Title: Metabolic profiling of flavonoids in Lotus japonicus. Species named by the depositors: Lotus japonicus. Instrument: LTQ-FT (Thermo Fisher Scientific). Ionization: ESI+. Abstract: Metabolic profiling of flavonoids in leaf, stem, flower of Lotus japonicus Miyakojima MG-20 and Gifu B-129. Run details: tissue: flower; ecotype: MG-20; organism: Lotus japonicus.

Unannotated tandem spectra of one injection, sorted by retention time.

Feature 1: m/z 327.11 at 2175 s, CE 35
# +++ (above 20% of base peak)
177.07
# + (below 5%)
283.09 / 309.08

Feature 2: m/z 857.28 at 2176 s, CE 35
# +++ (above 20% of base peak)
303.07 / 449.00
# + (below 5%)
711.01

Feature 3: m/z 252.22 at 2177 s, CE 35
# +++ (above 20% of base peak)
206.05 / 207.06 / 233.94
# ++ (5-20%)
175.01 / 208.18 / 211.04 / 235.04
# + (below 5%)
171.28 / 172.81 / 174.05

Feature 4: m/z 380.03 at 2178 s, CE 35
# +++ (above 20% of base peak)
309.95 / 310.95 / 311.96
# ++ (5-20%)
313.02

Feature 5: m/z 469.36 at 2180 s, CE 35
# +++ (above 20% of base peak)
235.16 / 288.23 / 306.12 / 307.07 / 448.30 / 450.34 / 451.40
# ++ (5-20%)
177.14 / 287.21 / 293.45 / 295.10 / 305.08 / 380.85 / 408.19 / 421.97 / 423.15 / 424.06 / 425.10 / 427.20 / 437.01 / 449.18 / 452.35 / 453.23 / 456.35 / 457.37 / 458.83
# + (below 5%)
270.44 / 283.50 / 289.17 / 313.31 / 338.06 / 346.09 / 379.16 / 397.02 / 413.31 / 419.55

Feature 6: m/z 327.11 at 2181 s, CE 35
# +++ (above 20% of base peak)
177.10
# + (below 5%)
309.04

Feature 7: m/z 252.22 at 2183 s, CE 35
# +++ (above 20% of base peak)
207.17
# ++ (5-20%)
175.15 / 206.21 / 208.14 / 211.06 / 234.06 / 235.01
# + (below 5%)
116.93 / 171.10 / 172.96 / 174.10 / 195.09 / 197.23 / 228.95 / 233.35

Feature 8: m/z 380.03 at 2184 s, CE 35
# +++ (above 20% of base peak)
310.98 / 312.00
# ++ (5-20%)
310.03 / 313.02

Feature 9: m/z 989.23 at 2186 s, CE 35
# +++ (above 20% of base peak)
333.15 / 494.81
# ++ (5-20%)
555.35 / 558.21 / 671.32 / 741.53 / 742.17 / 824.72 / 827.27 / 845.11 / 858.26 / 897.79 / 898.67 / 900.29 / 932.61 / 945.34 / 969.34
# + (below 5%)
318.08 / 347.21 / 439.38 / 440.11 / 459.24 / 495.82 / 517.20 / 557.32 / 740.12 / 776.07 / 811.24 / 825.33 / 841.83 / 857.17 / 880.48 / 899.38 / 908.38 / 951.73 / 972.51

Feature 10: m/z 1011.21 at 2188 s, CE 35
# +++ (above 20% of base peak)
517.07
# ++ (5-20%)
762.02
# + (below 5%)
518.10 / 761.31

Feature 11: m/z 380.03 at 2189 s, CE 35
# +++ (above 20% of base peak)
310.01 / 311.04 / 311.96
# ++ (5-20%)
312.97

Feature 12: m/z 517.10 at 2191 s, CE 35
# +++ (above 20% of base peak)
185.02 / 355.10 / 433.39 / 434.17
# ++ (5-20%)
186.06 / 356.12 / 435.20 / 489.04 / 502.17
# + (below 5%)
333.20 / 335.37 / 341.31 / 353.94 / 455.26 / 456.29 / 490.37 / 499.18

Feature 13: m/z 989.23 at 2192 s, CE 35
# +++ (above 20% of base peak)
333.10 / 494.89
# ++ (5-20%)
318.21
# + (below 5%)
301.15 / 317.50 / 813.01 / 827.18

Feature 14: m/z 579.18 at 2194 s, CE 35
# +++ (above 20% of base peak)
433.01
# ++ (5-20%)
287.17 / 434.02

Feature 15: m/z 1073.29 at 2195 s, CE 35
# +++ (above 20% of base peak)
480.16 / 589.54 / 608.54 / 667.30 / 777.30 / 883.31 / 887.88 / 911.09 / 926.80 / 937.02 / 958.15 / 965.33 / 985.59 / 1029.36 / 1030.20 / 1040.22 / 1054.99 / 1056.59
# ++ (5-20%)
463.07 / 512.37 / 658.13 / 715.03 / 728.77 / 782.69 / 826.72 / 844.05 / 862.22 / 898.43 / 909.25 / 912.42 / 928.05 / 986.71 / 1027.47 / 1028.31 / 1037.72
# + (below 5%)
866.93

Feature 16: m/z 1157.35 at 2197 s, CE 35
# +++ (above 20% of base peak)
657.09 / 684.54 / 705.75 / 724.01 / 754.45 / 762.28 / 770.51 / 780.49 / 816.43 / 834.29 / 926.02 / 976.12 / 979.60 / 996.08 / 1010.28 / 1011.26 / 1018.82 / 1027.74 / 1099.90 / 1130.79 / 1136.97 / 1137.87 / 1138.52 / 1139.39 / 1140.14 / 1155.50
# ++ (5-20%)
725.26 / 783.49 / 849.58 / 867.21 / 885.39 / 915.54 / 993.65 / 1123.56
# + (below 5%)
555.03

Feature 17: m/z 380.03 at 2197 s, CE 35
# +++ (above 20% of base peak)
309.91 / 310.94 / 311.91
# ++ (5-20%)
312.98

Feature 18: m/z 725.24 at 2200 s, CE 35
# +++ (above 20% of base peak)
287.14 / 433.06 / 579.00
# ++ (5-20%)
329.09 / 397.24 / 415.02 / 561.07
# + (below 5%)
475.05 / 525.20 / 543.05 / 580.08

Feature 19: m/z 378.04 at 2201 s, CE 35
# +++ (above 20% of base peak)
309.96
# ++ (5-20%)
308.98 / 310.94
# + (below 5%)
307.97

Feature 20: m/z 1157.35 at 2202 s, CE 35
# +++ (above 20% of base peak)
460.97 / 669.63 / 687.39 / 710.51 / 810.38 / 818.47 / 996.22 / 1095.57 / 1140.20
# ++ (5-20%)
492.21 / 704.13 / 705.15 / 717.53 / 726.19 / 727.23 / 798.11 / 816.60 / 831.01 / 832.56 / 849.33 / 976.32 / 995.07 / 1010.34 / 1125.41 / 1138.28

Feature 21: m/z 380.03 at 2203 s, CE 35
# +++ (above 20% of base peak)
310.93 / 311.94
# ++ (5-20%)
309.93 / 312.95

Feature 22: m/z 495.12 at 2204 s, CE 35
# +++ (above 20% of base peak)
333.10
# ++ (5-20%)
334.08

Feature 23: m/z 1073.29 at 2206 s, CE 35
# +++ (above 20% of base peak)
927.00
# ++ (5-20%)
651.29 / 696.28 / 735.19 / 739.02 / 780.99 / 865.52 / 893.25 / 896.47 / 907.03 / 928.12 / 979.62 / 981.37 / 995.21 / 1029.13 / 1035.71 / 1054.29 / 1057.17
# + (below 5%)
435.15 / 486.35 / 492.77 / 494.17 / 607.33 / 848.92 / 894.63 / 895.56 / 951.18 / 957.68 / 1055.64

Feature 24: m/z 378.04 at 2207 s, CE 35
# +++ (above 20% of base peak)
309.14 / 309.96
# ++ (5-20%)
311.10
# + (below 5%)
307.97

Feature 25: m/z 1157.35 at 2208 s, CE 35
# +++ (above 20% of base peak)
474.04 / 585.32 / 657.10 / 689.31 / 780.13 / 915.96 / 960.93 / 976.28 / 978.44 / 995.59 / 996.49 / 1042.32 / 1051.89 / 1138.31
# ++ (5-20%)
491.68 / 493.86 / 499.90 / 544.58 / 651.00 / 706.30 / 707.89 / 764.22 / 798.44 / 815.12 / 847.48 / 862.66 / 863.80 / 929.76 / 930.36 / 977.32 / 1009.56 / 1010.92 / 1044.71 / 1058.44 / 1065.61 / 1081.74

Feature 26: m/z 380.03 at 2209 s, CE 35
# +++ (above 20% of base peak)
310.98 / 311.98
# ++ (5-20%)
309.97 / 313.06

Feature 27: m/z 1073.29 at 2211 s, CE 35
# +++ (above 20% of base peak)
579.27 / 738.53 / 811.01 / 877.70 / 910.43 / 926.68 / 941.27 / 961.72 / 970.96 / 985.23 / 987.30 / 992.63 / 1019.12 / 1027.47 / 1028.25 / 1029.15 / 1032.31 / 1052.17 / 1054.59
# ++ (5-20%)
433.28 / 563.52 / 634.33 / 659.21 / 666.48 / 781.28 / 896.08 / 903.51 / 909.34 / 912.39 / 930.92 / 976.84 / 998.50 / 1000.12 / 1030.19 / 1038.19 / 1053.23

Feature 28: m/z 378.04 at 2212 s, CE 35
# +++ (above 20% of base peak)
309.94
# ++ (5-20%)
308.10 / 309.15 / 310.90

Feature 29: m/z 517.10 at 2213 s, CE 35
# +++ (above 20% of base peak)
185.13 / 355.04
# ++ (5-20%)
354.07 / 356.08 / 361.05 / 434.17 / 499.28 / 502.04
# + (below 5%)
336.19 / 371.32 / 435.11 / 489.16 / 498.16 / 502.96 / 507.83

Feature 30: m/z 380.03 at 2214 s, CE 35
# +++ (above 20% of base peak)
311.01 / 311.97
# ++ (5-20%)
310.03 / 312.98

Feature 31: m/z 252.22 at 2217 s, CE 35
# +++ (above 20% of base peak)
207.04
# ++ (5-20%)
175.08 / 208.10 / 211.05
# + (below 5%)
117.18 / 173.11 / 174.07 / 195.07 / 210.25 / 212.03 / 234.21

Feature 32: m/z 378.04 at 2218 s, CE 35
# +++ (above 20% of base peak)
309.25 / 309.98
# ++ (5-20%)
307.96 / 310.99

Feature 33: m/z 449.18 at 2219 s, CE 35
# +++ (above 20% of base peak)
287.17
# ++ (5-20%)
288.24

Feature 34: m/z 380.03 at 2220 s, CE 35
# +++ (above 20% of base peak)
309.97 / 311.12 / 311.95
# ++ (5-20%)
312.88

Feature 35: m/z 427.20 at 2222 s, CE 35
# +++ (above 20% of base peak)
323.00 / 345.35 / 351.03 / 408.14 / 409.14
# ++ (5-20%)
237.97 / 289.19 / 306.09 / 307.17 / 310.99 / 317.04 / 318.04 / 323.99 / 325.13 / 326.36 / 327.29 / 340.22 / 344.74 / 352.15 / 367.97 / 372.16 / 374.62 / 378.07 / 380.24 / 381.01 / 382.21 / 383.45 / 384.82 / 386.03 / 390.98 / 402.77 / 407.41 / 410.14
# + (below 5%)
333.17 / 365.07 / 414.30

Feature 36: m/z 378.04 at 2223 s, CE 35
# +++ (above 20% of base peak)
309.22 / 310.02
# ++ (5-20%)
310.99
# + (below 5%)
307.99

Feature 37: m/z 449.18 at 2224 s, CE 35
# +++ (above 20% of base peak)
287.15
# ++ (5-20%)
288.11

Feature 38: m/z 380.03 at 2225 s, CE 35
# +++ (above 20% of base peak)
310.97 / 311.96
# ++ (5-20%)
310.02 / 312.98

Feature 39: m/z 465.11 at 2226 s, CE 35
# +++ (above 20% of base peak)
319.12
# ++ (5-20%)
303.10
# + (below 5%)
320.15

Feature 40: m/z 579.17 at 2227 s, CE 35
# +++ (above 20% of base peak)
432.96
# ++ (5-20%)
287.18 / 434.01
